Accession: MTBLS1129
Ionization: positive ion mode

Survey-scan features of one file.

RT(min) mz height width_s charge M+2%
6.31 356.526 1.4e4 3 3 -
6.31 289.177 1.3e4 4 2 -
6.31 557.796 1.2e4 3 2 -
6.31 267.943 1.0e4 3 - -
6.31 797.474 9.5e3 3 2 -
6.31 259.658 9.3e3 3 2 -
6.31 177.957 9.1e3 5 - -
6.31 805.466 8.5e3 3 2 -
6.31 754.988 7.6e3 3 2 -
6.31 374.188 7.0e3 4 2 -
6.31 502.008 6.9e3 2 - -
6.31 557.288 6.8e3 3 - -
6.31 258.643 6.8e3 3 - -
6.31 595.258 6.2e3 4 1 -
6.31 525.298 6.0e3 3 - -
6.31 997.674 5.9e3 3 1 -
6.31 297.147 5.9e3 4 2 -
6.31 482.739 5.1e3 4 - -
6.31 342.337 5.0e3 4 1 -
6.31 788.982 4.8e3 3 2 -
6.31 570.266 4.1e3 4 - -
6.31 326.113 3.1e3 4 - -
6.32 450.357 2.1e4 3 1 -
6.32 184.072 2.0e4 4 - -
6.32 603.408 1.3e4 4 - -
6.32 356.529 1.3e4 3 3 -
6.32 498.091 1.3e4 3 - -
6.32 269.643 1.1e4 4 2 -
6.32 602.272 8.8e3 4 - -
6.32 500.762 8.8e3 3 - -
6.32 318.620 8.7e3 4 2 -
6.32 534.789 8.3e3 3 1 -
6.32 318.118 7.8e3 5 1 -
6.32 565.782 7.6e3 3 - -
6.32 277.665 6.5e3 4 2 -
6.32 515.545 6.0e3 2 - -
6.32 522.797 5.3e3 3 - -
6.32 619.263 4.8e3 5 1 -
6.32 566.296 4.6e3 2 - -
6.32 302.633 4.6e3 5 - -
6.32 351.203 4.1e3 3 3 -
6.32 517.313 4.1e3 3 2 -
6.32 543.274 3.8e3 3 2 -
6.32 321.182 3.7e3 4 - -
6.32 564.770 3.1e3 3 - -
6.32 485.774 2.9e3 3 - -
6.32 290.177 2.8e3 4 - -
6.32 796.969 2.7e3 2 - -
6.32 620.690 1.8e4 3 - -
6.32 641.365 8.8e3 4 1 15
6.32 319.610 3.2e3 3 - -
6.32 291.616 3.1e3 4 - -
6.32 327.123 3.0e3 3 - -
6.32 311.619 2.9e3 5 - -
6.32 307.262 2.7e3 3 - -
6.33 475.214 7.4e3 4 - -
6.33 665.258 6.0e3 5 - -
6.33 310.628 5.2e3 4 2 -
6.33 587.309 2.8e3 5 - -
6.33 277.154 1.5e4 5 - -
6.33 296.621 3.1e3 4 - -
6.33 681.233 3.1e3 5 - -
6.33 579.420 3.1e3 3 - -
6.34 528.320 1.6e4 3 2 -
6.34 604.427 5.5e3 2 - -
6.34 240.102 4.6e3 5 - -
6.34 775.985 2.9e3 3 - -
6.34 559.382 1.9e4 4 - -
6.34 327.119 2.9e3 3 - -
6.35 272.666 4.5e3 4 2 -
6.35 522.589 3.2e3 2 - -
6.35 560.410 8.6e3 3 1 -
6.36 532.618 2.1e4 3 - -
6.36 553.312 1.0e4 3 1 -
6.36 365.136 1.0e4 5 1 -
6.36 606.307 8.7e3 3 - -
6.36 299.163 5.9e3 3 - -
6.36 337.272 4.6e3 6 - -
6.36 233.190 3.5e3 6 - -
6.36 255.144 2.9e3 3 - -
6.36 359.204 2.7e3 2 - -
6.36 531.266 2.7e3 4 - -
6.37 488.583 1.2e4 3 - -
6.37 516.383 1.1e4 3 - -
6.37 437.204 1.1e4 4 - -
6.37 509.287 9.5e3 4 1 12
6.37 337.104 3.6e3 7 - -
6.37 517.394 2.9e3 1 - -
6.37 547.231 2.8e3 2 - -
6.37 472.359 1.6e4 4 1 -
6.37 229.139 2.8e3 4 - -
6.37 255.140 2.8e3 3 - -
6.38 356.278 5.6e3 5 1 -
6.38 315.180 5.0e3 5 - -
6.38 449.501 3.2e3 3 - -
6.38 405.462 7.6e3 3 - -
6.38 465.260 7.5e3 4 1 -
6.38 435.307 5.7e3 3 2 -
6.38 377.209 3.6e3 4 1 -
6.38 341.266 3.0e3 3 - -
6.39 428.331 1.2e4 4 1 -
6.39 400.701 1.1e4 2 - -
6.39 184.002 8.1e3 4 - -
6.39 282.903 3.5e3 7 - -
6.39 317.208 1.4e4 4 1 -
6.39 227.127 2.9e3 6 - -
6.40 257.975 2.7e3 7 - -
6.40 408.294 1.2e4 3 1 10
6.40 430.275 5.4e3 3 1 -
6.40 327.250 4.2e3 5 - -
6.40 303.231 4.2e3 4 - -
6.40 363.244 3.3e3 5 - -
6.41 394.330 3.9e3 4 1 -
6.41 125.087 2.9e3 6 - -
6.42 217.104 4.1e3 7 - -
6.43 316.230 5.1e3 4 - -
6.43 507.295 2.6e3 5 - -
6.43 581.249 6.0e3 3 1 -
6.43 258.130 3.5e3 3 - -
6.43 648.212 3.4e3 3 1 -
6.43 603.231 3.3e3 3 - -
6.44 536.229 9.4e3 3 - -
6.44 301.607 9.1e3 3 2 -
6.44 278.604 8.6e3 3 - -
6.44 586.239 5.9e3 3 - -
6.44 808.582 5.6e3 7 - -
6.44 564.262 4.9e3 3 1 -
6.44 538.222 4.3e3 4 - -
6.44 587.160 4.2e3 4 - -
6.44 537.225 3.0e3 4 - -
6.44 571.182 2.8e3 3 - -
6.44 293.619 2.7e3 4 2 -
6.44 498.230 1.6e4 4 - -
6.44 251.642 1.4e4 4 2 -
6.44 459.245 1.4e4 3 - -
6.44 782.565 1.2e4 7 1 -
6.44 480.817 1.2e4 2 1 -
6.44 457.203 1.2e4 3 - -
6.44 308.294 1.1e4 4 1 -
6.44 725.555 8.1e3 7 1 -
6.44 287.609 4.0e3 3 - -
6.44 419.251 3.1e3 5 - -
6.44 510.768 2.7e3 2 - -
6.44 780.551 2.7e3 8 1 -
6.45 470.384 1.5e4 3 - -
6.45 959.603 3.8e3 3 1 -
6.45 548.277 3.2e3 4 - -
6.45 516.242 2.8e3 3 - -
6.45 284.330 9.1e3 2 1 -
6.45 252.643 3.1e3 5 - -
6.46 528.362 1.7e4 4 1 -
6.46 997.560 1.4e4 2 1 -
6.46 539.278 9.4e3 3 2 -
6.46 512.316 8.0e3 3 2 -
6.46 644.261 5.5e3 5 - -
6.46 531.289 4.5e3 3 2 -
6.46 368.351 3.9e3 4 - -
6.46 508.754 3.5e3 3 - -
6.46 778.934 3.1e3 2 2 -
6.46 321.209 2.7e3 7 - -
6.46 273.166 1.1e4 3 2 -
6.46 544.757 1.1e4 3 - -
6.46 240.099 3.6e3 3 - -
6.46 282.164 3.2e3 3 - -
6.46 513.317 3.1e3 3 - -
6.46 758.421 2.9e3 3 - -
6.46 489.775 2.7e3 3 - -
6.47 524.007 2.0e4 3 - -
6.47 289.658 1.5e4 5 2 -
6.47 955.547 9.8e3 3 1 14
6.47 314.642 9.3e3 5 2 -
6.47 491.309 8.7e3 3 - -
6.47 184.072 8.4e3 3 - -
6.47 497.249 7.4e3 3 2 -
6.47 533.843 6.2e3 3 1 -
6.47 612.321 4.9e3 5 1 -
6.47 271.650 4.1e3 4 - -
6.47 583.813 3.2e3 4 2 -
6.47 266.284 1.8e4 4 1 -
6.47 997.584 1.3e4 2 - -
6.47 590.330 9.6e3 4 1 19
6.47 552.318 7.2e3 3 2 -
6.47 282.652 5.5e3 5 - -
6.47 331.622 4.9e3 4 2 -
6.47 801.999 4.4e3 3 2 -
6.47 290.639 4.2e3 4 2 -
6.47 479.287 3.6e3 3 - -
6.47 550.318 3.4e3 3 2 -
6.47 373.871 3.3e3 3 3 -
6.47 451.211 3.3e3 4 - -
6.47 805.004 2.9e3 3 2 -
6.47 621.273 2.7e3 3 - -
6.47 477.780 2.7e3 3 - -
6.47 736.911 2.7e3 3 2 -
6.47 509.283 2.6e3 4 - -
6.48 623.298 1.7e4 5 1 -
6.48 417.236 7.2e3 3 1 -
6.48 177.957 6.0e3 6 - -
6.48 438.790 5.2e3 2 - -
6.48 239.636 5.1e3 4 - -
6.48 508.285 3.8e3 4 - -
6.48 770.958 3.6e3 4 2 -
6.48 578.276 3.4e3 5 - -
6.48 372.346 3.4e3 4 - -
6.48 426.731 2.0e4 2 1 -
6.48 457.272 1.2e4 2 2 -
6.48 474.227 8.1e3 4 - -
6.48 420.288 6.6e3 4 - -
6.48 257.601 5.6e3 3 - -
6.48 518.775 5.5e3 3 - -
6.48 491.812 5.4e3 3 2 -
6.48 510.287 5.3e3 2 2 -
6.48 913.525 4.5e3 2 1 -
6.48 628.288 4.3e3 5 - -
6.48 247.630 4.0e3 4 - -
6.48 364.263 4.0e3 4 - -
6.48 251.152 3.5e3 3 - -
6.48 426.838 3.0e3 2 - -
6.48 230.638 3.0e3 4 - -
6.48 717.946 2.7e3 3 2 -
6.49 260.658 1.4e4 3 2 -
6.49 456.218 1.3e4 4 - -
6.49 506.277 8.3e3 4 1 -
6.49 323.134 8.1e3 5 2 -
6.49 331.127 5.0e3 6 1 -
6.49 645.277 4.2e3 5 - -
6.49 544.226 3.1e3 4 - -
6.49 367.283 2.9e3 3 - -
6.49 309.630 2.7e3 7 - -
6.49 476.372 1.7e4 3 1 -
6.49 257.598 5.9e3 3 - -
6.49 544.234 3.3e3 5 - -
6.50 448.340 1.5e4 3 - -
6.50 260.149 6.7e3 2 - -
6.50 389.264 4.2e3 4 - -
6.50 566.314 3.4e3 4 - -
6.50 530.323 1.1e4 3 - -
6.51 198.940 1.3e4 1 - -
6.51 101.950 8.8e3 2 - -
6.51 231.907 6.7e3 17 - -
6.51 151.035 6.1e3 11 - -
6.51 500.802 5.6e3 4 - -
6.51 216.950 3.6e3 30 - -
6.52 594.351 9.8e3 3 1 -
6.52 564.297 5.2e3 4 1 -
6.52 400.303 4.8e3 8 - -
6.52 562.243 4.3e3 5 - -
6.52 229.142 3.1e3 3 - -
6.52 548.371 5.5e3 4 1 -
6.52 621.295 4.8e3 6 1 -
6.52 258.130 3.5e3 12 - -
6.53 518.257 1.5e4 4 - -
6.53 305.662 6.1e3 4 2 -
6.53 421.230 2.9e3 29 - -
6.53 637.264 4.9e3 6 - -
6.53 363.319 4.0e3 4 - -
6.54 300.992 6.5e3 5 1 -
6.54 511.358 4.5e3 7 - -
6.54 546.277 2.9e3 3 - -
6.55 468.308 3.8e3 5 1 -
6.55 343.285 2.6e3 3 - -
6.55 406.272 9.3e3 3 - -
6.56 399.175 6.7e3 4 - -
6.56 301.140 5.4e3 4 - -
6.56 371.099 4.3e3 3 1 23
6.56 413.088 3.8e3 3 - -
6.56 574.311 3.3e3 5 1 -
6.56 355.068 3.0e3 3 - -
6.56 510.354 2.0e4 6 - -
6.56 411.094 1.9e4 3 - -
6.56 412.092 6.4e3 4 - -
6.56 125.086 3.4e3 3 - -
6.56 274.656 3.3e3 3 - -
6.56 273.914 2.7e3 6 - -
6.57 169.046 3.6e3 6 - -
6.57 239.966 7.2e3 17 - -
6.58 255.945 1.0e4 22 - -
6.59 392.314 2.8e3 5 - -
6.59 342.336 1.6e4 3 - -
6.59 125.087 3.8e3 3 - -
6.59 282.907 3.3e3 3 - -
6.61 282.903 3.5e3 10 - -
6.61 824.537 3.2e3 4 1 -
6.61 229.139 3.1e3 10 - -
6.62 507.327 4.8e3 2 - -
6.62 565.254 3.8e3 5 1 -
6.62 441.211 3.0e3 3 - -
6.62 482.236 6.5e3 4 - -
6.62 292.300 5.8e3 4 1 -
6.62 243.644 4.3e3 3 2 -
6.62 443.249 3.9e3 4 - -
6.63 326.379 5.2e3 4 1 -
6.63 520.232 3.6e3 4 1 44
6.63 483.289 2.9e3 3 2 -
6.63 273.667 1.1e4 3 2 -
6.63 530.358 8.7e3 3 1 -
6.63 525.311 3.1e3 3 - -
6.64 570.353 1.8e4 3 1 9
6.64 780.509 5.2e3 4 1 -
6.64 272.656 4.2e3 4 - -
6.64 335.638 2.7e3 4 2 -
6.64 414.357 2.1e4 3 1 -
6.64 293.662 2.0e4 3 2 -
6.64 440.410 1.1e4 3 1 -
6.64 632.325 5.9e3 3 1 -
6.64 507.362 4.6e3 3 - -
6.64 343.285 3.2e3 4 - -
6.65 253.633 3.2e3 5 - -
6.66 341.266 3.2e3 13 - -
6.67 736.482 7.6e3 4 1 9
6.67 297.240 3.8e3 6 - -
6.67 274.656 1.1e4 3 2 -
6.68 309.277 9.2e3 3 1 -
6.68 273.917 3.2e3 7 - -
6.68 594.307 4.2e3 4 1 -
6.69 184.002 7.5e3 30 - -
6.70 151.096 9.1e3 4 1 -
6.70 692.458 6.5e3 4 1 -
6.70 394.349 5.2e3 4 - -
6.70 311.277 4.1e3 4 1 -
6.70 267.250 3.7e3 3 - -
6.70 722.505 3.3e3 4 1 -
6.70 82.016 3.1e3 12 - -
6.71 343.224 8.9e3 3 1 -
6.71 251.636 8.0e3 2 - -
6.71 389.221 4.1e3 5 1 -
6.71 345.197 3.6e3 4 1 -
6.71 366.322 2.9e3 4 - -
6.72 350.325 2.0e4 4 1 -
6.72 345.192 3.1e3 3 - -
6.73 228.233 1.1e4 4 - -
6.73 648.433 5.7e3 4 1 -
6.73 678.477 3.9e3 5 1 -
6.73 261.130 3.3e3 14 - -
6.74 609.339 3.2e3 5 1 -
6.74 245.631 2.7e3 4 - -
6.74 474.295 2.6e3 5 - -
6.75 634.449 5.5e3 5 1 -
6.75 169.045 3.3e3 25 - -
6.75 282.903 3.7e3 6 - -
6.75 437.188 3.0e3 3 - -
6.75 218.151 2.6e3 26 - -
6.76 217.104 5.6e3 9 - -
6.76 426.358 1.2e4 3 - -
6.76 762.590 3.6e3 21 - -
6.77 590.427 6.2e3 6 1 -
6.77 604.405 4.7e3 4 1 -
6.78 282.907 4.1e3 8 - -
6.78 546.398 6.2e3 6 1 -
6.79 677.339 5.9e3 3 1 19
6.79 491.328 4.6e3 4 - -
6.79 534.391 3.5e3 6 1 -
6.80 490.328 2.1e4 3 1 -
6.80 536.370 1.5e4 4 - -
6.80 394.270 9.8e3 3 1 -
6.80 229.142 3.5e3 3 - -
6.80 445.338 2.9e3 3 - -
6.80 502.374 4.8e3 5 - -
6.80 229.139 3.6e3 8 - -
6.80 428.334 3.2e3 14 - -
6.80 507.329 2.9e3 6 - -
6.80 226.160 2.8e3 2 - -
6.81 560.380 4.7e3 4 1 -
6.81 282.903 3.3e3 3 - -
6.81 217.104 6.0e3 3 - -
6.81 256.954 2.6e3 13 - -
6.82 463.303 3.6e3 5 - -
6.82 231.907 3.5e3 5 - -
6.83 458.345 3.0e3 5 1 -
6.83 82.015 2.7e3 33 - -
6.83 185.115 4.1e3 26 - -
6.84 375.249 5.5e3 8 1 -
6.84 419.275 4.9e3 6 - -
6.84 261.130 3.3e3 5 - -
6.84 245.631 3.0e3 3 - -
6.85 472.399 5.4e3 2 1 -
6.85 474.295 3.9e3 4 - -
6.86 516.356 3.6e3 5 - -
6.86 383.277 2.7e3 11 - -
6.86 360.361 1.2e4 3 - -
6.86 574.387 4.2e3 3 1 -
6.86 361.370 3.2e3 2 - -
6.87 324.290 7.2e3 3 1 -
6.87 346.269 6.7e3 4 1 -
6.87 260.641 6.5e3 4 - -
6.87 445.331 3.2e3 8 - -
6.88 450.354 2.1e4 3 1 -
6.88 520.270 5.0e3 3 1 -
6.88 391.282 2.7e3 3 - -
6.88 504.305 9.5e3 3 1 -
6.88 260.638 6.5e3 4 - -
6.88 261.130 3.9e3 7 - -
6.89 330.244 2.8e3 5 - -
6.89 369.122 3.0e3 4 - -
6.90 217.101 5.2e3 4 - -
6.91 104.106 1.9e4 4 1 -
6.91 546.354 1.6e4 3 1 -
6.91 281.662 1.3e4 4 2 -
6.91 376.319 6.3e3 6 1 -
6.91 608.323 4.9e3 4 1 -
